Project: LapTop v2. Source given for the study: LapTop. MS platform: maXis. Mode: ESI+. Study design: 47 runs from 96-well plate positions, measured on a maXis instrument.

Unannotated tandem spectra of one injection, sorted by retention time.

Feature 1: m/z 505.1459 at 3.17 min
peak 109.0711 252
peak 123.0669 244
peak 143.0930 268
peak 147.0827 402
peak 153.0756 272
peak 181.0455 483
peak 195.2029 398
peak 205.0830 337
peak 249.1131 248
peak 251.1148 276
peak 264.1059 244
peak 265.1060 678
peak 265.1371 999
peak 267.1212 272
peak 267.1572 845
peak 279.0017 248
peak 281.1304 370
peak 305.1378 305
peak 307.1490 337
peak 321.1245 309
peak 323.1309 276
peak 365.0787 256

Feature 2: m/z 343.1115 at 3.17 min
peak 59.0621 33
peak 97.0274 59
peak 105.0364 39
peak 108.0212 86
peak 110.0360 46
peak 123.0078 59
peak 125.0226 41
peak 140.0451 163
peak 141.0508 51
peak 142.0211 33
peak 153.0528 104
peak 163.0412 49
peak 165.0685 48
peak 171.0636 31
peak 181.0487 999
peak 182.0505 93
peak 222.1013 33
peak 225.1076 31
peak 235.0817 33
peak 255.0947 38
peak 265.0843 40
peak 341.1910 82

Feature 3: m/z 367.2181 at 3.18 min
peak 103.0525 217
peak 105.0677 418
peak 115.0491 222
peak 135.0470 234
peak 148.0488 539
peak 149.0549 364
peak 161.1046 238
peak 182.1320 230
peak 197.0353 222
peak 197.0884 238
peak 199.0559 238
peak 202.0806 234
peak 218.1268 999
peak 227.1620 247
peak 236.1376 418
peak 237.1461 380
peak 280.0889 234
peak 349.1603 309
peak 349.2005 309
peak 351.2079 418
peak 365.1567 464
peak 365.1954 735

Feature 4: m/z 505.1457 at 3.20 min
peak 107.0535 370
peak 127.0595 272
peak 135.0809 344
peak 137.1046 391
peak 155.0823 332
peak 161.1029 297
peak 177.1608 327
peak 178.1648 259
peak 181.0462 349
peak 209.1521 357
peak 221.0771 268
peak 221.1213 297
peak 243.1171 285
peak 249.1136 383
peak 251.1190 404
peak 265.1079 999
peak 265.1416 561
peak 266.1082 268
peak 267.1531 442
peak 269.1714 289
peak 281.1340 366
peak 293.1337 378

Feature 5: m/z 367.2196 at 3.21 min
peak 87.0041 142
peak 131.0490 142
peak 133.0325 142
peak 136.0502 454
peak 142.0475 144
peak 143.0875 144
peak 147.0586 174
peak 148.0505 497
peak 149.0571 264
peak 149.0937 142
peak 163.1208 147
peak 199.8535 158
peak 200.0475 160
peak 200.0826 150
peak 202.0466 144
peak 218.1321 999
peak 236.1393 852
peak 279.1472 155
peak 289.2246 152
peak 306.1343 144
peak 349.1910 224
peak 365.1519 192

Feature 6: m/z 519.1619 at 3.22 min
peak 123.0408 331
peak 137.0615 522
peak 138.0656 376
peak 149.0655 382
peak 151.0434 398
peak 175.0396 483
peak 181.0532 926
peak 189.0935 617
peak 222.0687 325
peak 250.1154 522
peak 265.1009 449
peak 267.1560 999
peak 277.0973 511
peak 277.1420 393
peak 279.1526 376
peak 280.1488 382
peak 293.0588 471
peak 309.0907 387
peak 323.1408 398
peak 324.1508 342
peak 365.0927 466
peak 365.1331 325

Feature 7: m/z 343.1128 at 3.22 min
peak 95.0454 44
peak 97.0272 93
peak 105.0327 41
peak 108.0200 86
peak 110.0365 142
peak 123.0044 64
peak 125.0242 86
peak 137.0252 72
peak 137.0580 37
peak 138.0298 41
peak 140.0484 178
peak 141.0520 40
peak 142.0277 55
peak 153.0566 107
peak 166.0573 36
peak 167.0351 46
peak 170.0180 46
peak 181.0498 999
peak 182.0543 53
peak 183.0533 41
peak 193.0549 42
peak 267.1161 40

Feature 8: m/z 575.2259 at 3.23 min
peak 67.0583 141
peak 145.0630 287
peak 149.0598 141
peak 151.0402 210
peak 167.0700 999
peak 173.0604 379
peak 181.0500 765
peak 181.0799 146
peak 190.0631 247
peak 195.0612 166
peak 205.0892 183
peak 235.0999 236
peak 291.1175 261
peak 293.0883 194
peak 297.1719 173
peak 307.1516 472
peak 321.1218 164
peak 323.1432 155
peak 331.1243 148
peak 351.1846 257
peak 387.1490 493
peak 417.1604 220

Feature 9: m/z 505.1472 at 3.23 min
peak 121.1081 103
peak 133.1027 146
peak 140.0518 124
peak 164.1104 89
peak 177.1593 104
peak 181.0498 247
peak 183.1022 111
peak 186.0714 132
peak 191.1392 125
peak 249.1377 98
peak 261.1071 94
peak 263.0851 104
peak 263.1196 143
peak 265.1061 396
peak 265.1389 530
peak 266.1053 194
peak 266.1479 110
peak 267.1568 999
peak 268.1590 160
peak 294.1561 90
peak 305.1216 110
peak 307.1504 111

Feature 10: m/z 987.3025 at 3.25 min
peak 109.0275 32
peak 144.8555 22
peak 162.0298 27
peak 163.0421 26
peak 177.0606 22
peak 181.0492 219
peak 182.0466 28
peak 187.0782 24
peak 249.1136 69
peak 325.0924 32
peak 343.0975 32
peak 409.2057 26
peak 445.2620 22
peak 474.1060 41
peak 475.1190 51
peak 489.1323 51
peak 505.1305 999
peak 506.1334 340
peak 507.1340 131
peak 507.2119 27
peak 533.1632 28
peak 570.2149 22

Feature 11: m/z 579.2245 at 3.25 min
peak 123.0512 196
peak 137.0612 212
peak 145.0638 251
peak 167.0711 999
peak 181.0508 566
peak 233.0778 215
peak 249.1143 218
peak 267.1546 753
peak 283.1592 179
peak 297.1668 301
peak 307.1541 268
peak 321.1641 193
peak 335.1484 246
peak 335.1777 226
peak 337.1584 243
peak 339.1316 224
peak 339.1734 260
peak 367.1193 246
peak 387.1426 281
peak 401.1534 196
peak 417.1486 190
peak 577.2213 607

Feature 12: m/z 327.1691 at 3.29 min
peak 94.0410 271
peak 103.0536 402
peak 115.0545 142
peak 117.0761 157
peak 131.0471 148
peak 133.0641 116
peak 137.0600 999
peak 145.1040 146
peak 147.0427 155
peak 157.0658 115
peak 161.0579 105
peak 162.0667 121
peak 163.1306 193
peak 165.0686 107
peak 175.0823 130
peak 181.0466 96
peak 187.0767 122
peak 192.0925 108
peak 211.0661 119
peak 244.1415 104
peak 277.0885 101
peak 280.1169 98

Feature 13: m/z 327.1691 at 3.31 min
peak 91.0564 155
peak 103.0543 369
peak 122.0366 664
peak 123.0399 191
peak 128.0640 215
peak 129.0669 203
peak 130.0751 226
peak 131.0466 212
peak 137.0609 999
peak 138.0648 328
peak 145.0657 240
peak 151.0738 369
peak 156.0612 168
peak 157.0747 152
peak 163.0748 448
peak 166.0837 157
peak 179.0853 201
peak 185.1103 196
peak 189.0863 180
peak 207.0801 189
peak 219.0869 210
peak 255.1072 173

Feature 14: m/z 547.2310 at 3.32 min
peak 135.0426 399
peak 149.0937 221
peak 151.0428 260
peak 167.0689 252
peak 174.1566 170
peak 179.0996 164
peak 181.0493 430
peak 192.1062 181
peak 209.1491 198
peak 224.0824 173
peak 240.0724 184
peak 267.1569 999
peak 271.0952 419
peak 291.1147 238
peak 297.1684 190
peak 303.1389 187
peak 303.2116 164
peak 307.1534 422
peak 381.0923 243
peak 383.2166 178
peak 496.1182 164
peak 532.2977 164

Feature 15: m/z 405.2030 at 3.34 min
peak 108.0185 159
peak 111.0802 189
peak 111.1075 178
peak 125.0567 154
peak 134.0325 224
peak 137.0555 164
peak 153.0403 180
peak 153.0575 156
peak 155.0722 221
peak 161.0936 250
peak 163.0705 215
peak 167.0336 250
peak 167.0713 999
peak 172.0790 156
peak 181.0485 183
peak 207.1006 159
peak 219.0620 159
peak 245.1427 237
peak 277.0815 242
peak 358.1404 170
peak 389.1585 245
peak 405.2001 191

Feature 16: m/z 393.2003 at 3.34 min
peak 65.8876 152
peak 91.0492 116
peak 101.0637 116
peak 110.0994 109
peak 119.1027 107
peak 123.0421 114
peak 135.0424 152
peak 140.0587 122
peak 147.1164 107
peak 149.0280 135
peak 151.0413 144
peak 156.0445 148
peak 158.0706 114
peak 161.0573 109
peak 167.0704 999
peak 173.0979 111
peak 176.0907 144
peak 177.0499 111
peak 179.0347 109
peak 227.0691 109
peak 282.0824 109
peak 305.1467 111

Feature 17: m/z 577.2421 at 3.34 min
peak 107.0514 368
peak 125.0989 395
peak 151.0363 724
peak 152.0461 445
peak 167.0701 620
peak 218.0859 395
peak 223.0246 306
peak 225.0202 554
peak 227.0556 360
peak 243.0310 801
peak 261.0414 999
peak 267.1623 488
peak 285.1230 461
peak 286.0486 329
peak 292.1249 356
peak 299.0595 596
peak 305.1305 352
peak 307.1568 608
peak 317.0656 538
peak 319.1134 325
peak 319.1477 472
peak 417.1651 333

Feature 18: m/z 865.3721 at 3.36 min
peak 137.0563 15
peak 181.0512 12
peak 185.0453 16
peak 205.0862 15
peak 217.0864 14
peak 283.1555 13
peak 285.1309 411
peak 286.1342 55
peak 287.1380 25
peak 289.1063 13
peak 289.1434 13
peak 293.1234 12
peak 301.1005 14
peak 440.1422 44
peak 441.1503 51
peak 443.1515 14
peak 469.2911 13
peak 475.1283 19
peak 603.2043 999
peak 604.2068 260
peak 605.2100 76
peak 606.2128 20

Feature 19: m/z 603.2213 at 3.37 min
peak 123.0434 604
peak 147.0417 349
peak 167.0693 879
peak 177.0520 488
peak 181.0489 422
peak 182.0514 407
peak 183.1033 360
peak 184.0730 391
peak 185.0403 581
peak 190.0631 414
peak 197.0784 608
peak 220.1052 368
peak 319.1182 577
peak 331.1198 542
peak 335.1479 399
peak 339.1406 407
peak 339.1771 403
peak 341.1566 492
peak 341.1920 360
peak 440.1390 999
peak 441.1517 833
peak 442.1530 589

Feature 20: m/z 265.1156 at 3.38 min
peak 91.0553 105
peak 102.0459 609
peak 103.0530 176
peak 115.0544 999
peak 116.0601 217
peak 117.0698 324
peak 127.0550 132
peak 128.0624 352
peak 130.0420 123
peak 131.0482 180
peak 144.0578 95
peak 145.0643 441
peak 147.0458 361
peak 155.0585 148
peak 156.0575 334
peak 157.0283 218
peak 160.0535 113
peak 173.0598 217
peak 174.0642 97
peak 175.0391 177
peak 190.0619 572
peak 217.0852 191

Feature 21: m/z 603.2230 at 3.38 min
peak 123.0441 310
peak 123.0790 263
peak 137.0600 464
peak 151.0386 324
peak 165.0581 406
peak 167.0678 348
peak 181.0476 975
peak 185.0410 760
peak 185.0717 341
peak 209.0857 450
peak 217.0848 385
peak 251.0678 266
peak 307.1490 842
peak 319.1144 358
peak 331.1173 395
peak 337.1715 290
peak 339.1010 508
peak 339.1769 355
peak 341.1547 334
peak 425.1230 372
peak 440.1423 661
peak 441.1508 999

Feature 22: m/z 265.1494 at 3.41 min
peak 102.0443 157
peak 115.0535 657
peak 117.0689 373
peak 125.0582 213
peak 128.0612 481
peak 145.0634 446
peak 147.0443 216
peak 147.0792 197
peak 149.1001 260
peak 155.0569 209
peak 156.0581 265
peak 157.0266 237
peak 161.0977 178
peak 172.0494 181
peak 173.0572 300
peak 175.0420 225
peak 190.0600 999
peak 191.0629 202
peak 191.1062 230
peak 202.0632 178
peak 217.0865 361
peak 249.1477 202

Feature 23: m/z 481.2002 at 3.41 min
peak 107.0484 327
peak 122.0360 352
peak 133.0641 176
peak 137.0592 999
peak 149.0588 184
peak 151.0406 235
peak 181.0487 283
peak 195.0804 195
peak 205.0647 181
peak 221.0561 212
peak 222.0622 248
peak 224.1299 161
peak 237.0933 202
peak 242.0925 161
peak 265.0864 371
peak 265.1448 176
peak 266.0924 250
peak 267.1604 220
peak 269.0838 214
peak 271.0868 182
peak 285.1127 291
peak 297.1104 327

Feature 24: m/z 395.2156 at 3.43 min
peak 95.0466 269
peak 107.0454 315
peak 108.0475 269
peak 123.0444 215
peak 124.0492 258
peak 134.0331 308
peak 135.0839 208
peak 146.0595 211
peak 163.0243 244
peak 167.0739 448
peak 194.1096 197
peak 211.0717 204
peak 241.0903 201
peak 250.0743 208
peak 264.3226 197
peak 279.1577 204
peak 337.1787 247
peak 339.1718 197
peak 351.1874 311
peak 377.2093 297
peak 393.1881 999
peak 393.2610 226

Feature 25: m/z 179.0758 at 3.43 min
peak 57.9698 109
peak 61.0065 103
peak 89.0405 95
peak 90.0418 154
peak 91.0545 180
peak 92.0594 95
peak 93.0333 91
peak 95.0466 101
peak 107.0488 999
peak 109.0292 95
peak 115.0540 170
peak 116.0559 107
peak 117.0359 144
peak 118.0427 711
peak 119.0484 195
peak 122.0344 172
peak 146.0358 448
peak 147.0442 249
peak 148.0509 142
peak 161.0588 225
peak 162.0609 99
peak 163.0449 93

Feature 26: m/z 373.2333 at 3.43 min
peak 95.0846 252
peak 105.0705 190
peak 107.0857 485
peak 109.1007 999
peak 119.0858 633
peak 121.1006 195
peak 123.0786 269
peak 123.1170 188
peak 131.0558 188
peak 133.0988 224
peak 134.1014 241
peak 135.1161 487
peak 137.0964 320
peak 145.0997 195
peak 147.0435 296
peak 161.0588 237
peak 175.1494 976
peak 177.0897 184
peak 179.0715 309
peak 181.0665 186
peak 193.1589 597
peak 211.1661 216

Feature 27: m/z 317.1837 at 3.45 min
peak 105.0693 134
peak 107.0498 999
peak 108.0527 115
peak 115.0569 93
peak 122.0704 49
peak 123.0401 65
peak 127.0775 49
peak 132.0558 48
peak 133.0654 221
peak 145.0624 47
peak 145.0975 50
peak 147.0781 70
peak 148.0490 47
peak 149.0566 48
peak 153.0656 48
peak 158.0707 51
peak 165.0168 82
peak 167.0316 157
peak 179.0712 48
peak 227.0624 50
peak 264.0800 48
peak 272.1584 69

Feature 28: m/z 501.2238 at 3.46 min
peak 118.0417 525
peak 123.0458 827
peak 131.0508 603
peak 137.0587 732
peak 138.1076 508
peak 155.0822 508
peak 158.9946 586
peak 165.0349 543
peak 167.0629 870
peak 181.0497 999
peak 209.0456 672
peak 213.0961 508
peak 235.1109 629
peak 263.1261 517
peak 265.1427 990
peak 267.0647 517
peak 267.1556 775
peak 283.1526 749
peak 311.1629 577
peak 317.1410 767
peak 403.1819 586
peak 499.2702 887

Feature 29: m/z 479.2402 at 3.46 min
peak 107.0492 999
peak 108.0555 176
peak 121.0659 233
peak 131.0477 197
peak 133.0648 355
peak 137.0606 359
peak 145.0634 164
peak 145.0810 119
peak 147.0792 201
peak 149.0599 215
peak 157.0643 134
peak 171.0827 129
peak 173.0587 162
peak 175.0733 122
peak 185.0920 118
peak 187.0709 128
peak 187.1131 208
peak 281.1542 203
peak 285.1085 171
peak 291.1191 523
peak 292.1247 206
peak 293.1414 120

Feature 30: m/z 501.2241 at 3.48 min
peak 119.0702 612
peak 129.0533 567
peak 137.0634 810
peak 163.0379 540
peak 167.0690 999
peak 168.1909 531
peak 177.0496 711
peak 181.0436 675
peak 187.0736 540
peak 206.0889 729
peak 211.0969 675
peak 212.0841 603
peak 233.1139 612
peak 244.0925 792
peak 293.1302 612
peak 309.1715 540
peak 311.1790 720
peak 315.1309 585
peak 315.1658 666
peak 362.1599 558
peak 433.2215 540
peak 499.2488 657

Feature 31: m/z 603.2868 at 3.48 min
peak 123.0434 55
peak 153.0218 67
peak 181.0508 84
peak 189.0435 72
peak 191.0385 67
peak 209.0482 299
peak 210.0536 50
peak 227.0594 946
peak 228.0614 106
peak 245.0696 999
peak 246.0703 119
peak 263.0800 242
peak 264.0844 37
peak 307.1505 67
peak 309.1750 42
peak 319.1173 38
peak 335.1796 64
peak 415.1139 46
peak 415.1639 675
peak 415.2776 35
peak 416.1665 218
peak 417.1673 38

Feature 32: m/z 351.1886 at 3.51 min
peak 67.9159 476
peak 89.0433 514
peak 91.0530 467
peak 95.0842 514
peak 99.0487 523
peak 102.0216 663
peak 105.0792 682
peak 130.0764 523
peak 142.1019 551
peak 146.0322 504
peak 155.0822 999
peak 163.0750 514
peak 181.0653 504
peak 191.1105 514
peak 193.0969 785
peak 195.0750 719
peak 199.0838 588
peak 223.1315 551
peak 246.1526 486
peak 250.1466 486
peak 295.2038 495
peak 349.2066 897

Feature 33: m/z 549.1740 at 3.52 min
peak 121.0968 241
peak 137.0564 299
peak 138.0655 270
peak 149.0969 306
peak 155.0697 244
peak 167.0678 351
peak 175.0394 267
peak 181.0483 439
peak 206.0597 238
peak 207.1064 273
peak 220.0325 309
peak 265.1394 371
peak 267.1261 238
peak 267.1588 263
peak 305.1370 273
peak 307.1485 999
peak 308.1584 420
peak 310.1684 276
peak 365.0834 459
peak 534.1298 241
peak 547.1791 293
peak 547.2503 251

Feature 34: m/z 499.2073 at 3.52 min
peak 83.8902 264
peak 115.0554 260
peak 137.0598 280
peak 137.0975 361
peak 151.0383 999
peak 161.0943 475
peak 165.0883 260
peak 169.0546 248
peak 179.1092 244
peak 181.0500 341
peak 183.0685 288
peak 185.0858 333
peak 193.0830 280
peak 197.0854 260
peak 205.0188 264
peak 267.1165 321
peak 271.0504 252
peak 281.1301 252
peak 309.1616 443
peak 311.1544 414
peak 497.1871 305
peak 497.2589 272

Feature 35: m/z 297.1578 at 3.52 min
peak 60.0257 137
peak 91.0530 199
peak 103.0548 132
peak 105.0696 601
peak 107.0484 999
peak 107.0864 182
peak 108.0599 134
peak 109.0593 141
peak 121.0661 185
peak 128.0724 158
peak 132.9956 172
peak 133.0651 434
peak 142.0782 137
peak 145.0494 141
peak 151.1109 134
peak 157.0646 177
peak 157.1015 137
peak 166.0776 201
peak 185.0986 132
peak 237.0904 196
peak 263.0435 149
peak 297.1613 213

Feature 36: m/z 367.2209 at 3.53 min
peak 105.0674 213
peak 107.0864 338
peak 119.0853 281
peak 121.0618 251
peak 121.0858 205
peak 133.1034 274
peak 147.0760 205
peak 149.0960 258
peak 151.0432 247
peak 182.1909 213
peak 185.1251 350
peak 205.1217 213
peak 226.0632 213
peak 239.0706 228
peak 250.1364 209
peak 279.1529 209
peak 291.1634 220
peak 349.1964 999
peak 350.1979 235
peak 351.2271 216
peak 364.0734 209
peak 365.1949 490

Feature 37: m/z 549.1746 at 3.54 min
peak 151.0742 440
peak 163.0687 245
peak 170.0568 307
peak 181.0482 999
peak 182.0513 325
peak 191.0306 321
peak 206.0509 346
peak 207.0653 299
peak 220.0353 657
peak 263.0482 278
peak 265.1413 325
peak 267.1581 270
peak 277.1050 263
peak 293.1649 332
peak 307.1148 379
peak 307.1493 487
peak 309.1348 346
peak 315.1237 263
peak 365.0771 487
peak 367.1552 328
peak 519.1031 260
peak 534.1370 379

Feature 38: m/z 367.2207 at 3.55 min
peak 108.0495 233
peak 121.1077 222
peak 131.0921 210
peak 133.0392 229
peak 141.0536 214
peak 149.0969 210
peak 156.1401 346
peak 159.1901 214
peak 161.0497 214
peak 165.0937 330
peak 181.0867 214
peak 183.1458 319
peak 185.1125 859
peak 221.1152 261
peak 251.1242 253
peak 255.0421 249
peak 291.0805 241
peak 291.1528 268
peak 308.2566 218
peak 349.2007 999
peak 350.2042 218
peak 365.1928 824

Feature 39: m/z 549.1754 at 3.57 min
peak 137.0585 496
peak 160.0519 402
peak 165.0899 436
peak 181.0494 597
peak 182.0555 543
peak 183.0644 423
peak 209.0816 563
peak 265.1063 402
peak 267.1131 523
peak 267.1581 523
peak 268.0787 402
peak 307.1548 617
peak 323.1377 429
peak 337.1144 416
peak 339.1871 791
peak 349.2121 429
peak 365.1571 872
peak 365.2017 999
peak 366.0956 409
peak 367.0794 570
peak 367.2076 865
peak 425.2410 423

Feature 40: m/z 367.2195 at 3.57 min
peak 138.0608 103
peak 140.8317 103
peak 142.0781 98
peak 149.0936 103
peak 156.1406 234
peak 156.9026 101
peak 169.1826 100
peak 183.1500 459
peak 184.0935 103
peak 185.1176 548
peak 204.1464 98
peak 205.1279 124
peak 219.0826 105
peak 233.1116 103
peak 251.1249 999
peak 252.1269 186
peak 293.1350 127
peak 303.1447 110
peak 309.1657 165
peak 349.1980 514
peak 350.2032 256
peak 365.1920 432

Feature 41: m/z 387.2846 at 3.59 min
peak 61.9264 11
peak 66.9216 11
peak 123.0431 10
peak 133.1057 14
peak 149.0572 18
peak 151.0400 11
peak 165.0924 14
peak 178.1209 204
peak 179.1231 26
peak 181.0507 14
peak 193.0941 10
peak 204.8756 14
peak 205.1316 999
peak 206.1335 131
peak 207.1342 20
peak 227.0675 13
peak 233.9860 11
peak 367.2226 12

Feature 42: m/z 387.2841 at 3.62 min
peak 80.9512 37
peak 91.0549 40
peak 109.0267 55
peak 120.1032 37
peak 121.0361 37
peak 123.0774 37
peak 144.0978 40
peak 147.0779 57
peak 153.0484 54
peak 166.0214 41
peak 176.0467 43
peak 178.1203 276
peak 191.1125 41
peak 194.0941 39
peak 205.1317 999
peak 206.1347 140
peak 212.0871 37
peak 233.0803 44
peak 265.1960 38
peak 266.0971 39
peak 327.0835 38
peak 331.1952 37

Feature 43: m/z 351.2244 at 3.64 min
peak 105.0344 267
peak 107.0721 222
peak 123.0435 262
peak 130.0811 235
peak 131.0513 244
peak 141.0656 231
peak 149.0937 226
peak 163.1115 380
peak 166.0957 235
peak 167.0718 226
peak 170.0530 258
peak 207.0579 235
peak 207.1380 267
peak 211.0545 222
peak 235.0957 678
peak 292.8239 244
peak 297.1410 231
peak 307.2034 217
peak 322.1238 244
peak 333.2059 746
peak 349.1613 656
peak 349.1952 999

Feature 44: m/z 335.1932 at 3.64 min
peak 90.9506 335
peak 109.0270 547
peak 113.0106 379
peak 114.0488 401
peak 122.0375 561
peak 129.0725 700
peak 137.0592 343
peak 148.1119 350
peak 149.1010 459
peak 154.0702 430
peak 167.0692 999
peak 176.0792 437
peak 187.1036 365
peak 199.1120 379
peak 207.1294 372
peak 213.0990 350
peak 218.0979 423
peak 221.0842 459
peak 222.1398 379
peak 231.1083 416
peak 277.1016 387
peak 333.1553 350

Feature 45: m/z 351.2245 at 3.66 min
peak 109.0711 199
peak 125.0167 176
peak 126.8399 173
peak 135.8732 193
peak 149.1277 176
peak 154.0660 199
peak 167.0684 216
peak 167.1609 183
peak 171.1048 209
peak 172.7867 173
peak 190.0719 186
peak 201.0816 189
peak 205.0773 183
peak 208.1437 183
peak 217.2000 167
peak 235.0951 999
peak 293.1880 193
peak 309.1268 186
peak 333.1609 235
peak 333.2015 271
peak 335.2125 189
peak 349.1999 480

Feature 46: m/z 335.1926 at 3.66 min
peak 93.0698 374
peak 107.0496 367
peak 122.0572 347
peak 123.0412 367
peak 136.0401 435
peak 137.0572 476
peak 152.0519 360
peak 167.0721 367
peak 172.0660 381
peak 182.0702 347
peak 183.0805 401
peak 197.0939 347
peak 199.0639 387
peak 207.1351 476
peak 211.0748 347
peak 213.1686 360
peak 223.0654 347
peak 223.0892 353
peak 249.1255 387
peak 280.1220 347
peak 302.1079 353
peak 333.1607 999

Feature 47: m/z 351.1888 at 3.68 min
peak 49.0027 143
peak 98.0340 143
peak 125.0700 160
peak 147.1160 157
peak 158.1256 148
peak 161.0598 154
peak 178.0909 148
peak 208.0748 157
peak 218.0680 148
peak 235.0946 999
peak 236.0989 285
peak 237.1037 157
peak 237.1602 154
peak 273.1400 143
peak 274.1137 151
peak 293.1348 255
peak 305.1363 148
peak 333.1873 229
peak 333.2093 378
peak 334.0456 148
peak 349.1690 403
peak 349.1969 599

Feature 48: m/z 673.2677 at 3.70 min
peak 110.0291 17
peak 123.0447 18
peak 137.0593 47
peak 140.0500 27
peak 142.0251 22
peak 151.0389 259
peak 152.0413 35
peak 153.0537 53
peak 155.0701 26
peak 161.0603 22
peak 169.0488 21
peak 181.0499 999
peak 182.0512 126
peak 199.0619 51
peak 235.0960 18
peak 285.1118 22
peak 287.1252 25
peak 313.0896 23
peak 325.0904 89
peak 331.1542 38
peak 343.1010 29
peak 349.1975 22

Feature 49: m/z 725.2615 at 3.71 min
peak 119.0832 610
peak 131.0820 872
peak 151.0393 785
peak 151.0733 705
peak 167.0695 690
peak 181.0470 721
peak 220.0787 642
peak 235.1476 745
peak 243.0953 626
peak 249.1524 658
peak 253.1562 674
peak 255.1503 642
peak 265.0794 626
peak 269.0441 729
peak 269.1735 642
peak 291.0762 602
peak 323.1703 824
peak 351.1266 682
peak 361.2030 999
peak 379.1169 697
peak 383.1394 745
peak 409.2005 690

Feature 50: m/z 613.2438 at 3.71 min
peak 105.0731 261
peak 109.0640 186
peak 135.0438 213
peak 137.0575 216
peak 151.0377 306
peak 161.0615 206
peak 167.0707 999
peak 168.0737 587
peak 173.0608 228
peak 175.0758 228
peak 175.1158 193
peak 181.0509 683
peak 195.0361 193
peak 205.0822 228
peak 227.0588 201
peak 233.0820 231
peak 305.1340 447
peak 349.1676 216
peak 349.1957 191
peak 351.1850 198
peak 351.2177 294
peak 611.3438 502

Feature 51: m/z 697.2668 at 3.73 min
peak 117.0694 876
peak 121.0696 651
peak 137.0558 818
peak 149.0937 515
peak 151.0412 528
peak 177.0521 541
peak 179.0702 509
peak 181.0484 928
peak 182.0501 490
peak 193.1246 535
peak 217.0799 509
peak 227.1428 483
peak 284.1001 567
peak 323.1438 644
peak 335.0824 496
peak 349.1539 515
peak 355.1721 496
peak 366.2003 522
peak 381.1870 728
peak 391.1660 515
peak 693.3718 573
peak 695.2238 999

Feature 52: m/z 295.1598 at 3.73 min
peak 68.0208 628
peak 91.0568 615
peak 95.0486 577
peak 96.0867 794
peak 107.0523 641
peak 128.0634 628
peak 129.0714 999
peak 131.0501 628
peak 132.0799 589
peak 133.1081 641
peak 138.0725 628
peak 141.1008 717
peak 149.1349 654
peak 158.0782 654
peak 159.0808 743
peak 170.1100 602
peak 175.1176 615
peak 177.0447 654
peak 178.0251 666
peak 183.0671 679
peak 194.0847 602
peak 243.1449 679

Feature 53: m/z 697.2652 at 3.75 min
peak 95.0524 267
peak 107.0458 222
peak 109.0607 200
peak 137.0586 220
peak 140.0467 178
peak 144.0739 171
peak 145.1054 195
peak 149.1033 240
peak 153.0581 260
peak 155.0661 235
peak 157.0997 184
peak 163.0687 271
peak 164.0440 200
peak 181.0501 999
peak 190.0224 187
peak 191.0700 202
peak 201.0497 193
peak 321.1186 173
peak 323.1463 360
peak 333.1630 200
peak 367.2008 218
peak 695.2287 264

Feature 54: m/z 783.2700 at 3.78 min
peak 107.0486 999
peak 149.0975 597
peak 151.0787 976
peak 157.0941 678
peak 165.0903 671
peak 167.0696 581
peak 171.0761 544
peak 173.1423 641
peak 181.1032 656
peak 184.0720 559
peak 191.0684 611
peak 199.1147 574
peak 207.0652 693
peak 351.1966 552
peak 357.1288 932
peak 367.2110 678
peak 403.1855 634
peak 411.2368 634
peak 466.2468 597
peak 481.2639 529
peak 519.1428 708
peak 779.3226 537

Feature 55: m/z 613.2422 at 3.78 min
peak 107.0493 174
peak 117.0743 138
peak 135.0778 102
peak 137.0588 112
peak 138.0678 121
peak 145.0973 105
peak 155.0722 185
peak 167.0707 999
peak 173.0601 172
peak 175.0742 151
peak 181.0498 580
peak 203.0751 104
peak 234.0842 113
peak 234.1241 108
peak 241.0817 125
peak 349.1944 183
peak 351.2141 161
peak 365.2035 119
peak 388.1353 127
peak 417.1473 197
peak 495.2637 116
peak 611.3389 206

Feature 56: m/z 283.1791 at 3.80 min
peak 60.0612 75
peak 105.0734 86
peak 107.0494 999
peak 108.0520 103
peak 115.0525 75
peak 117.0729 62
peak 122.0725 62
peak 135.1347 61
peak 145.0603 106
peak 146.0859 60
peak 147.0789 116
peak 148.0465 79
peak 148.0888 61
peak 153.0669 67
peak 161.0636 65
peak 165.0699 85
peak 174.1329 65
peak 183.0819 61
peak 194.0768 60
peak 197.0780 76
peak 200.1177 60
peak 211.1468 60

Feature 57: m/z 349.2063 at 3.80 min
peak 99.0428 459
peak 107.0476 483
peak 130.0786 435
peak 151.0205 531
peak 155.0524 483
peak 155.1143 451
peak 156.0917 451
peak 157.0946 531
peak 167.1429 435
peak 168.9836 443
peak 173.0611 652
peak 181.0921 451
peak 181.1188 435
peak 185.0067 435
peak 189.1354 515
peak 191.1069 999
peak 195.1166 435
peak 211.0842 435
peak 223.0980 451
peak 231.1777 435
peak 333.2060 822
peak 347.1839 685

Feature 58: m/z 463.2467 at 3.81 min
peak 107.0498 999
peak 117.0660 391
peak 121.0649 295
peak 131.0508 500
peak 133.0659 282
peak 145.0651 369
peak 147.0831 577
peak 153.0939 254
peak 163.0750 251
peak 167.0672 298
peak 172.0876 270
peak 173.0571 580
peak 197.0513 289
peak 197.0695 320
peak 213.1239 344
peak 223.0923 279
peak 307.1570 397
peak 349.1783 459
peak 443.1912 254
peak 447.2102 320
peak 461.2245 254
peak 463.2462 546

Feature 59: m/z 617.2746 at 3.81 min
peak 97.9022 185
peak 101.0577 178
peak 107.0503 180
peak 135.0789 149
peak 167.0715 376
peak 217.0859 180
peak 235.1037 153
peak 267.1599 174
peak 312.0865 211
peak 335.0955 365
peak 336.0999 149
peak 349.2108 171
peak 356.1631 158
peak 361.1664 162
peak 375.1847 156
peak 387.1370 171
peak 391.2090 185
peak 407.2048 167
peak 437.2101 334
peak 561.2014 149
peak 615.2384 999
peak 615.2997 229

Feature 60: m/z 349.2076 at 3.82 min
peak 105.0914 620
peak 109.0648 999
peak 124.1200 620
peak 145.0603 557
peak 145.1016 589
peak 147.0754 999
peak 155.0896 557
peak 159.0835 641
peak 168.0542 694
peak 172.0895 599
peak 189.0452 557
peak 195.0375 620
peak 198.1953 589
peak 234.1260 799
peak 251.0847 631
peak 255.1851 620
peak 259.0466 726
peak 289.1096 589
peak 305.1641 946
peak 306.1759 599
peak 331.1841 788
peak 347.1833 799

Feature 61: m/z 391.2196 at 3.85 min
peak 123.0818 327
peak 143.0813 283
peak 145.0990 287
peak 149.0202 278
peak 149.0985 354
peak 162.1494 305
peak 183.1059 451
peak 193.1120 283
peak 199.0529 278
peak 209.0640 270
peak 213.1148 402
peak 221.1094 380
peak 227.1239 278
peak 234.1199 261
peak 245.0836 265
peak 251.1255 345
peak 253.1183 305
peak 373.2030 999
peak 374.2076 296
peak 375.2028 292
peak 389.1903 468
peak 389.2479 707

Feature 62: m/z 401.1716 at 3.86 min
peak 107.0493 506
peak 123.0418 368
peak 147.0425 423
peak 156.0555 444
peak 159.0808 282
peak 167.0672 999
peak 192.0889 267
peak 202.0584 542
peak 205.0875 248
peak 208.0491 264
peak 217.0877 371
peak 218.0880 303
peak 231.0768 352
peak 251.0374 291
peak 269.0782 389
peak 272.0691 306
peak 275.0695 334
peak 279.1011 463
peak 308.1122 264
peak 315.0854 552
peak 316.0859 423
peak 384.1533 270

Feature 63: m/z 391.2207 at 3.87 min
peak 128.0611 318
peak 129.0699 385
peak 133.0644 279
peak 149.0233 385
peak 159.0785 301
peak 167.0735 336
peak 175.0886 455
peak 180.1326 274
peak 181.0508 274
peak 183.0804 332
peak 185.1203 367
peak 187.0768 283
peak 196.0493 332
peak 198.0637 380
peak 205.0481 274
peak 240.0692 336
peak 245.1409 283
peak 251.1297 654
peak 253.0847 389
peak 373.1969 283
peak 389.1966 455
peak 389.2490 999
